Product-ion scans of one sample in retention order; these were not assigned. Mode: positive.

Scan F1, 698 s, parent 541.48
509.266=100|523.311=47|510.295=29
481.384=28|524.419=28|497.281=19
467.379=14|479.299=12|482.382=12
505.357=10

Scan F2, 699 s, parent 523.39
491.304=100|505.376=51|463.328=33
479.316=28|449.323=21|504.659=20
435.315=12|461.347=11|434.475=11
487.331=9

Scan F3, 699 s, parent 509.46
477.236=100|491.292=55|449.327=36
465.291=30|435.339=20|447.342=13
421.301=12|478.331=9|433.308=8
459.228=8

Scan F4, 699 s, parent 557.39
525.309=100|539.350=60|497.281=37
513.322=33|483.361=24|521.286=18
495.278=16|526.405=13|481.369=13
529.327=12

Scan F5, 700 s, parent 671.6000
639.361=100|653.311=68|627.339=33
611.413=20|640.384=20|654.402=15
635.423=15|597.377=13|543.390=12
609.404=10

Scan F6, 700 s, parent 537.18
505.299=100|519.329=59|504.254=55
518.343=44|493.347=26|477.275=25
463.331=16|492.468=14|475.353=10
501.374=10

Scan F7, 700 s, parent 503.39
471.364=100|485.294=60|459.424=38
443.310=22|441.339=16|429.293=15
486.293=11|467.369=10|415.290=9
457.322=9

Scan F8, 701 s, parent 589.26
557.322=100|571.402=93|545.367=43
570.494=42|527.390=24|529.413=24
475.389=24|362.360=20|515.361=19
457.515=15

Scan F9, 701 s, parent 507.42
475.252=100|489.336=60|463.365=33
447.240=33|433.280=15|445.323=13
476.316=11|431.312=8|403.233=8
471.289=8

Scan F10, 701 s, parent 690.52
658.370=100|672.391=71|659.389=38
673.357=30|646.409=30|602.534=27
630.389=19|647.449=19|601.610=18
654.390=16

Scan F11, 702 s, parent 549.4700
517.292=100|531.330=67|505.324=36
489.357=21|475.338=16|487.412=16
518.327=11|473.226=11|421.268=8
513.443=8

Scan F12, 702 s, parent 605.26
573.386=100|587.399=82|572.649=53
561.366=38|545.357=27|586.536=26
543.352=16|531.361=16|477.293=15
529.270=14

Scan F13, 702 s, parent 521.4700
489.299=100|503.298=62|477.321=30
461.310=19|490.288=17|447.294=15
459.469=13|504.355=11|433.351=10
445.291=9

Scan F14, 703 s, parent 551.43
519.303=100|533.299=63|507.298=34
491.466=23|477.265=21|489.280=18
520.296=12|463.279=9|515.485=8
447.304=8

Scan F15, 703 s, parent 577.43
545.290=100|559.318=61|533.364=33
517.307=24|503.214=18|515.234=18
501.355=12|489.332=11|546.276=10
541.377=8

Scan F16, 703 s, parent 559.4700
527.336=100|541.302=70|515.331=49
499.274=42|523.449=22|497.422=21
485.356=20|528.364=15|542.401=14
471.371=14

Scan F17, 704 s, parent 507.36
475.283=100|489.281=60|463.269=40
447.347=31|433.352=20|445.261=14
419.077=13|471.317=10|431.359=8
403.385=7

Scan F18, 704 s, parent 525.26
493.360=100|507.356=57|492.298=55
506.386=47|465.290=30|481.396=29
451.393=14|463.439=14|450.542=12
464.401=12

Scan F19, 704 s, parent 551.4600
519.318=100|533.324=59|491.318=30
507.361=26|477.251=24|489.312=12
475.399=9|463.216=9|515.297=8
447.341=8

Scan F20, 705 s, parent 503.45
471.280=100|485.302=62|459.393=40
443.348=26|441.303=16|429.290=13
467.297=13|486.308=12|427.356=12
472.333=8

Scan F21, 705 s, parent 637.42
605.410=100|619.407=56|593.386=29
604.649=28|618.699=24|577.380=22
563.389=16|575.344=14|601.486=13
606.322=12

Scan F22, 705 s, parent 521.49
489.264=100|503.315=66|477.357=31
461.324=26|490.277=18|504.362=17
459.369=16|447.355=13|485.345=9
445.255=8

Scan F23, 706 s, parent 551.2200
519.325=100|533.355=60|518.329=36
491.330=32|532.420=32|507.310=23
477.352=23|506.400=10|463.377=9
489.439=9

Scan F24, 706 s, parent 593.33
561.268=100|575.392=46|549.390=36
533.363=28|574.785=18|519.348=15
531.383=15|465.372=11|505.392=10
489.470=10

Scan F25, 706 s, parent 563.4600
531.283=100|545.317=65|519.308=34
489.276=27|503.360=25|501.401=17
487.301=10|527.289=10|475.411=9
535.275=8

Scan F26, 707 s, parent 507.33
475.234=100|489.257=67|463.291=41
447.252=35|433.242=18|445.349=16
431.360=11|419.334=10|379.291=9
471.391=8

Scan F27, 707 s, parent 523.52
491.262=100|505.251=68|479.321=37
463.330=33|449.286=21|435.355=15
461.298=11|492.244=10|447.215=9
506.406=9

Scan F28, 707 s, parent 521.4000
489.264=100|503.356=61|477.351=31
461.241=29|459.340=17|447.355=16
393.326=9|433.330=8|445.304=8
485.328=7

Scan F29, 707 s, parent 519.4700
487.324=100|501.329=67|475.370=35
459.291=22|445.171=19|457.322=14
488.329=12|431.314=10|502.303=9
443.374=9

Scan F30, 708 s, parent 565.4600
533.323=100|547.304=59|505.315=36
521.214=35|491.332=19|503.380=14
534.342=11|529.397=10|477.363=10
437.249=9

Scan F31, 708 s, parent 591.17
559.340=100|573.426=76|558.461=53
531.344=48|572.498=47|517.397=31
547.419=31|529.450=23|546.713=19
503.405=19

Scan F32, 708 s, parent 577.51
545.285=100|559.295=61|533.331=40
517.329=24|546.271=22|560.332=20
515.346=17|503.322=16|541.412=15
501.254=13

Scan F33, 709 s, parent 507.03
475.356=100|489.300=64|474.309=58
488.332=42|463.331=40|447.275=29
462.274=19|433.272=18|445.265=18
446.341=10

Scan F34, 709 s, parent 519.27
487.273=100|501.336=60|475.265=36
459.275=33|486.162=20|500.525=18
457.311=17|445.270=16|491.304=11
489.416=11

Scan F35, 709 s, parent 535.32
503.267=100|517.330=59|491.348=31
475.436=31|461.208=24|473.327=14
502.591=12|459.348=10|447.407=9
431.390=8

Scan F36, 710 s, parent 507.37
475.266=100|489.284=66|463.358=30
447.250=23|433.236=19|445.295=14
431.317=10|419.377=9|471.400=8
403.244=7

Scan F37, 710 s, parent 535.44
503.246=100|517.433=58|491.360=38
475.229=29|461.332=19|473.379=18
447.329=10|459.237=10|504.320=9
499.277=8

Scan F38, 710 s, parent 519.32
487.298=100|501.324=65|475.319=43
459.385=26|445.303=25|486.468=19
457.352=18|500.372=11|483.210=11
443.268=10

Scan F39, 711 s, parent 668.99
637.372=100|636.397=82|650.435=71
651.354=68|625.350=29|609.408=26
624.442=16|595.385=15|633.348=15
607.406=14

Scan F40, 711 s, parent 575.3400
543.305=100|557.389=70|531.445=34
515.259=30|427.221=20|501.432=17
513.472=15|539.417=12|556.533=11
499.308=11

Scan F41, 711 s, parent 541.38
509.268=100|523.359=75|481.280=45
467.344=39|497.334=34|505.372=20
479.430=19|453.227=15|511.356=10
495.361=10

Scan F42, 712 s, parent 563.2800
531.218=100|545.417=61|519.333=30
503.372=27|501.420=16|544.595=15
489.409=14|487.337=13|527.315=11
475.381=9

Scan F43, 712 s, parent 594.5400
562.282=100|576.369=69|563.324=68
577.313=46|535.272=31|521.380=23
551.340=20|550.358=18|534.331=18
533.411=12

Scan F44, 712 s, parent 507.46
475.232=100|489.259=54|463.341=34
447.311=29|433.335=18|445.368=14
419.330=9|476.345=8|403.293=7
431.305=7

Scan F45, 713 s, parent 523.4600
491.272=100|505.354=61|463.169=36
479.290=24|449.328=18|461.252=16
435.403=14|487.355=9|504.712=8
395.366=8

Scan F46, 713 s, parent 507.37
475.243=100|489.309=51|463.249=36
447.312=26|445.257=15|433.373=11
471.387=10|419.231=9|476.330=7
477.406=7

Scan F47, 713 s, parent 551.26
519.283=100|533.387=58|507.314=36
491.364=32|518.312=29|477.406=24
532.365=22|489.378=14|463.205=13
506.543=10

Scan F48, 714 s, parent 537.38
505.296=100|519.372=54|477.230=37
493.306=35|463.267=25|475.382=16
449.346=12|461.286=12|518.465=11
501.217=10

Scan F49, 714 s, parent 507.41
475.229=100|489.256=58|463.370=35
447.288=25|433.314=19|445.280=17
476.335=11|490.451=9|471.368=8
419.228=7

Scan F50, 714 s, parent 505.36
473.258=100|487.319=62|461.273=41
445.211=23|443.342=14|469.400=14
431.233=13|417.360=10|475.392=8
377.302=7

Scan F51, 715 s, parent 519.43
487.247=100|501.286=68|475.285=48
459.240=24|445.305=14|488.368=11
457.374=10|431.377=9|483.285=8
502.357=8

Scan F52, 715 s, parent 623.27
591.399=100|605.342=55|563.367=33
590.504=30|579.460=28|549.450=23
604.628=17|587.338=14|547.153=10
561.390=10

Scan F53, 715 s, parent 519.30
487.293=100|501.319=63|475.362=37
486.308=29|459.272=28|500.340=18
457.223=17|474.693=15|445.226=14
443.290=11

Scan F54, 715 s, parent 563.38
531.272=100|545.351=59|519.448=43
503.248=28|489.161=18|501.326=13
475.251=11|435.309=10|527.366=9
487.386=9

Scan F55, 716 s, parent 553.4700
521.256=100|535.404=60|493.248=44
479.268=28|509.447=22|491.332=15
522.389=9|465.300=9|517.346=9
477.417=8

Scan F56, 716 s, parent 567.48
535.300=100|549.316=85|536.305=37
550.314=34|523.408=26|507.357=25
493.347=18|505.313=15|531.232=14
508.356=13

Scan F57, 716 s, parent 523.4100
491.282=100|505.345=59|463.338=29
479.406=26|449.423=17|461.317=16
435.468=13|434.456=11|487.353=10
447.346=10

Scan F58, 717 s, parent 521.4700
489.329=100|503.249=73|477.332=41
461.258=37|447.201=21|445.379=14
459.413=13|433.301=11|417.269=9
490.295=9

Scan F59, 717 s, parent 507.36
475.191=100|489.268=64|447.245=34
463.335=29|433.397=14|445.225=14
431.344=9|419.263=9|379.375=8
479.315=6

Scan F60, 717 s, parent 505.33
473.282=100|487.255=52|461.282=37
445.257=20|443.281=15|431.229=14
429.208=10|377.292=9|469.180=9
488.235=8

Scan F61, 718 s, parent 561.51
529.303=100|543.280=70|517.343=37
501.233=26|499.310=19|530.308=16
487.331=15|544.433=13|485.302=11
525.429=10

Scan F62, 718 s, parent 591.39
559.381=100|573.384=64|547.435=35
531.377=22|517.288=21|529.377=14
463.424=10|515.325=9|555.423=9
503.398=9

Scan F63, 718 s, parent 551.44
519.330=100|533.343=57|491.314=33
507.283=27|477.269=18|489.399=15
463.416=9|520.226=9|515.320=9
475.279=9

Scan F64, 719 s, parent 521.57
489.286=100|503.323=71|477.287=41
461.327=27|490.321=21|459.306=20
447.363=19|504.370=16|485.314=13
462.297=10

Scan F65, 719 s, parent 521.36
489.309=100|503.307=76|477.302=48
461.324=29|447.404=18|488.660=16
459.304=16|504.331=11|485.250=11
445.273=9

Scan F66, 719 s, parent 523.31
491.298=100|505.342=58|504.388=41
479.386=34|463.427=33|490.444=28
449.358=24|434.433=23|461.355=18
435.359=15

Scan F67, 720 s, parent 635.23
603.346=100|617.393=59|616.556=37
591.408=36|602.384=36|575.371=20
561.444=15|573.404=15|507.378=14
599.433=12

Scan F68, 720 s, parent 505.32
473.292=100|487.243=69|461.287=47
445.389=33|443.277=18|431.359=17
469.296=12|472.689=10|417.301=9
403.327=8

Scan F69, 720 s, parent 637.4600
605.391=100|619.439=54|593.378=30
577.379=17|575.394=15|606.356=15
604.640=13|601.343=12|563.383=12
618.758=11

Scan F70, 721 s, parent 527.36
495.288=100|509.356=58|467.251=36
483.362=27|453.339=24|491.387=15
465.251=13|508.659=10|423.286=9
439.306=8

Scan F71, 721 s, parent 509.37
477.290=100|491.427=57|449.240=29
435.266=27|465.263=26|447.397=15
421.376=11|473.430=10|433.290=7
490.738=6

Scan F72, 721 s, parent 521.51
489.271=100|503.280=68|477.363=34
461.297=25|459.405=19|490.306=16
447.394=13|504.282=12|485.243=10
445.286=10

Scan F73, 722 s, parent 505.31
473.232=100|487.392=72|461.317=41
445.359=33|443.331=22|431.403=15
469.256=11|429.274=10|417.316=10
459.362=10

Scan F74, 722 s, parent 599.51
567.334=100|581.391=100|555.358=40
539.386=32|486.489=31|525.440=26
563.287=18|537.439=15|471.213=15
485.480=14

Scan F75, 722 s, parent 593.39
561.272=100|575.283=61|549.327=32
533.332=27|531.351=17|519.312=16
465.231=11|557.340=10|505.395=9
576.363=9

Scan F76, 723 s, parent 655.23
623.349=100|637.354=64|622.339=46
636.405=38|611.361=27|595.348=17
619.404=16|581.376=14|610.453=13
527.328=12

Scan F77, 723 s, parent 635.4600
603.332=100|617.352=68|591.364=25
604.358=24|575.329=21|561.293=12
599.372=12|573.338=11|618.366=11
507.324=10

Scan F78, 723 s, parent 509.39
477.294=100|491.293=55|449.261=39
465.290=30|435.297=25|447.371=13
421.378=10|405.281=10|377.305=8
459.201=7

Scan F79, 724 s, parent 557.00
524.324=100|538.347=79|525.273=68
539.287=59|496.454=26|512.314=25
513.447=24|497.291=22|483.341=20
482.269=15

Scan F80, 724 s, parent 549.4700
517.304=100|531.311=71|518.312=44
505.347=41|532.269=22|489.303=20
487.359=14|475.275=13|490.310=12
506.366=11

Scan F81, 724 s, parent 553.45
521.315=100|535.324=58|493.321=35
509.340=25|479.319=21|517.402=14
491.414=11|449.289=11|477.365=8
465.348=8

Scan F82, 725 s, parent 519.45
487.289=100|501.283=62|475.289=35
459.299=27|445.285=19|457.311=16
443.245=9|483.300=8|431.320=7
391.250=7

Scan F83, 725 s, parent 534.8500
503.311=100|502.324=87|516.327=69
517.297=59|491.424=35|475.361=34
490.328=25|474.375=18|473.355=18
461.331=18

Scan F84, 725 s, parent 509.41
477.263=100|491.302=69|449.244=31
465.274=30|435.263=17|447.310=13
433.303=9|473.253=9|421.317=7
479.421=6

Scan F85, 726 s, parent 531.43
499.291=100|513.313=67|487.256=43
471.286=29|457.256=23|469.331=14
495.321=13|455.329=10|503.403=9
443.290=8

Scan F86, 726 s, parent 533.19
501.306=100|515.419=69|500.308=52
489.343=44|514.310=39|473.340=31
459.280=20|471.323=16|488.374=15
445.480=12

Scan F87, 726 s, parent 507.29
475.300=100|489.365=70|463.233=36
447.374=33|433.314=22|445.305=21
474.443=19|431.402=12|471.298=11
419.397=11

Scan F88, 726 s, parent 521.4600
489.243=100|503.287=65|477.311=34
461.297=22|447.311=16|459.305=15
490.317=12|485.314=10|445.345=10
433.361=8

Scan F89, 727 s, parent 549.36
517.296=100|531.242=73|505.261=42
489.320=30|475.185=28|487.239=18
513.310=11|461.350=10|473.355=10
445.335=8

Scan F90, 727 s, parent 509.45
477.233=100|491.263=59|449.286=31
465.384=29|435.209=21|447.359=12
421.348=9|478.286=9|492.450=9
433.315=9

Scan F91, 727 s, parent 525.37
493.294=100|507.384=52|465.223=37
481.325=34|451.295=24|463.394=17
506.752=15|489.397=12|437.362=9
461.311=8

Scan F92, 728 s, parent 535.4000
503.254=100|517.301=55|491.290=35
475.400=22|473.271=14|461.319=13
518.269=11|504.276=9|431.322=9
516.689=8

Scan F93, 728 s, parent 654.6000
622.370=100|636.373=76|623.373=62
637.330=52|610.382=25|611.514=23
595.384=22|594.410=17|581.383=17
618.468=15

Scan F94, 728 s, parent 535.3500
503.328=100|517.346=68|491.289=40
475.270=26|461.385=18|473.245=15
502.450=14|499.336=11|431.405=10
459.378=9

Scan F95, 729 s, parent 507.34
475.256=100|489.310=62|463.360=33
447.243=26|445.362=17|433.256=15
419.409=9|379.314=7|431.331=7
471.305=7

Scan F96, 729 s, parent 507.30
475.280=100|489.335=62|447.284=48
474.554=30|463.381=29|433.422=21
445.454=16|419.334=14|431.365=11
403.297=10

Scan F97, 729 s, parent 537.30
505.337=100|519.387=53|518.600=31
477.308=31|493.391=28|504.569=27
463.366=24|475.279=12|461.325=12
449.398=10

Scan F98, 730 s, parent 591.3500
559.262=100|573.331=64|547.322=42
531.388=26|529.468=18|517.363=18
572.552=14|555.337=11|560.267=10
515.449=9

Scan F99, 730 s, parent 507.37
475.269=100|489.296=52|463.313=30
447.287=25|433.286=15|445.332=13
419.380=9|403.309=7|431.412=7
379.332=6

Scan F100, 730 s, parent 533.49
501.329=100|515.329=59|489.350=41
473.286=27|471.291=19|459.343=18
516.270=13|502.349=11|457.382=10
497.318=10

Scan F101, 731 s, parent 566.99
548.476=100|535.316=58|534.298=52
549.372=42|435.409=24|507.420=16
523.391=14|493.337=13|506.349=11
522.333=11

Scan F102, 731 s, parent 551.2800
519.309=100|533.333=71|491.218=46
507.273=38|477.427=27|518.440=24
532.384=23|463.359=15|489.370=15
515.419=11

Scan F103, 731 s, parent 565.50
533.314=100|547.334=52|521.355=33
505.306=29|491.272=26|503.358=13
477.296=11|461.238=10|489.200=9
534.405=9

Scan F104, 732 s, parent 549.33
517.293=100|531.318=59|505.368=32
489.354=29|475.317=17|487.334=15
516.584=13|461.338=12|445.331=9
417.196=8

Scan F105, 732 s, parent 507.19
475.249=100|489.267=64|463.395=31
447.248=31|474.351=23|433.386=20
488.333=18|445.429=13|419.272=11
403.211=10

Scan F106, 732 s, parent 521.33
489.333=100|503.305=61|477.357=37
488.561=35|502.511=32|461.300=28
447.303=19|459.428=17|485.280=11
393.341=10

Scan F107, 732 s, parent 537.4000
505.289=100|519.362=54|477.261=34
493.261=32|463.285=26|518.746=18
475.330=18|449.297=11|504.684=9
461.255=8

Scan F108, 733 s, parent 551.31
519.290=100|533.412=56|507.314=31
491.308=29|532.540=24|518.501=22
477.317=20|489.370=14|475.267=9
515.369=9

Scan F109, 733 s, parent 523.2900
491.307=100|505.301=70|504.413=45
490.334=39|479.321=34|463.399=32
434.426=21|449.387=20|461.315=19
435.343=15

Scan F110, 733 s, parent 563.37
531.308=100|545.339=60|519.396=36
503.323=31|489.329=21|501.350=19
487.244=12|459.303=10|527.375=9
461.347=9

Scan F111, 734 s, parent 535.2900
503.310=100|517.346=51|491.361=38
475.142=36|502.325=29|516.382=24
473.372=18|461.276=15|447.349=11
490.392=9

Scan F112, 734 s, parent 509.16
477.274=100|491.284=69|476.299=55
490.365=40|465.291=35|449.371=33
435.376=29|448.464=16|447.269=14
421.388=13

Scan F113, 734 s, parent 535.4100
503.274=100|517.299=65|491.372=35
475.235=25|461.327=14|473.455=13
459.306=12|499.341=9|518.367=9
407.359=8

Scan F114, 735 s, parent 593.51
561.279=100|575.315=70|533.309=36
549.291=36|519.354=20|531.339=17
517.269=13|562.361=13|505.235=12
465.355=12

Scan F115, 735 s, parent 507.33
475.278=100|489.323=59|463.356=37
447.379=36|433.362=22|476.283=19
445.370=13|490.252=13|474.528=12
457.383=10

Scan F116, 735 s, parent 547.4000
515.267=100|529.297=60|503.349=39
487.272=26|473.350=18|485.376=16
459.407=11|471.244=9|517.419=9
511.382=9

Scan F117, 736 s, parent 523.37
491.244=100|505.337=52|463.287=26
479.266=25|504.424=18|449.335=16
434.427=16|435.369=11|461.336=10
487.352=9

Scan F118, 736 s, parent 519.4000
487.274=100|501.321=72|475.300=44
459.326=23|445.265=18|457.401=16
431.273=12|483.329=11|391.364=11
443.286=8

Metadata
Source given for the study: uncultured eukaryote
Acquired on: LTQ XL
Preparation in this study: Seawater dissolved organic matter extracted on PPL resin, eluted with methanol; LTQ XL mass spectrometry.
Run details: method: LTQ XL; material: marine dissolved organic matter from seawater; setting: pier seawater; extract: PPL resin solid-phase extraction, methanol eluate
Title: SIO Pierwater Marine DOM extract by PPL Resin
